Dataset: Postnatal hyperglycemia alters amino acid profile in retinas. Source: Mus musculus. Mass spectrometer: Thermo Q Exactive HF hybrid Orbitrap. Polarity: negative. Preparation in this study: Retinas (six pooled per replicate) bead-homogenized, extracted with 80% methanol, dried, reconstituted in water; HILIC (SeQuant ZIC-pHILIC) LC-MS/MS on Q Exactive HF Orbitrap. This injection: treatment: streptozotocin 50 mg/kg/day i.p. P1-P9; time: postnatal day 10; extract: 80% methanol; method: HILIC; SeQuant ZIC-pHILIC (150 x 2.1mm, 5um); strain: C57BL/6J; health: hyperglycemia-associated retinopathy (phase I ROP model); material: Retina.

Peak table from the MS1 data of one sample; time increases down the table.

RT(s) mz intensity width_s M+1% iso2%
393 111.039 8.8e4 9 - -
393 204.033 5.9e4 21 - -
393 242.992 5.3e4 8 - -
393 447.102 3.6e4 15 - -
394 133.051 1.4e5 11 7 -
394 161.046 4.1e4 14 - -
394 460.157 4.0e4 14 23 -
394 309.034 2.9e4 22 - -
394 160.062 2.5e4 8 - -
394 173.046 2.3e4 39 - -
394 185.082 2.1e4 15 - -
394 210.043 2.1e4 16 - -
394 553.078 1.8e4 13 - -
396 448.103 6.6e4 14 18 -
396 531.096 6.5e4 14 - -
396 435.089 5.5e4 27 - -
396 93.018 3.8e4 76 - -
396 434.141 3.1e4 15 - -
396 139.050 3.0e4 21 - -
396 140.034 2.7e4 20 - -
396 381.006 2.6e4 24 - -
396 475.114 2.2e4 14 - -
398 157.051 1.0e5 5 - -
398 105.045 8.6e4 20 - -
399 112.016 9.4e4 20 - -
399 200.055 8.0e4 20 - -
399 348.068 4.4e4 25 - -
399 152.034 3.7e4 19 - -
399 431.178 2.8e4 17 - -
399 360.998 2.4e4 22 - -
399 196.866 2.2e4 103 - -
399 753.184 2.1e4 12 - -
400 327.044 1.8e5 22 - -
400 298.106 1.4e5 17 13 -
400 515.109 7.8e4 17 - -
400 125.899 5.6e4 98 - -
400 116.927 5.2e4 23 - -
400 481.194 3.9e4 20 - -
400 142.050 3.5e4 22 - -
400 324.986 3.0e4 25 - -
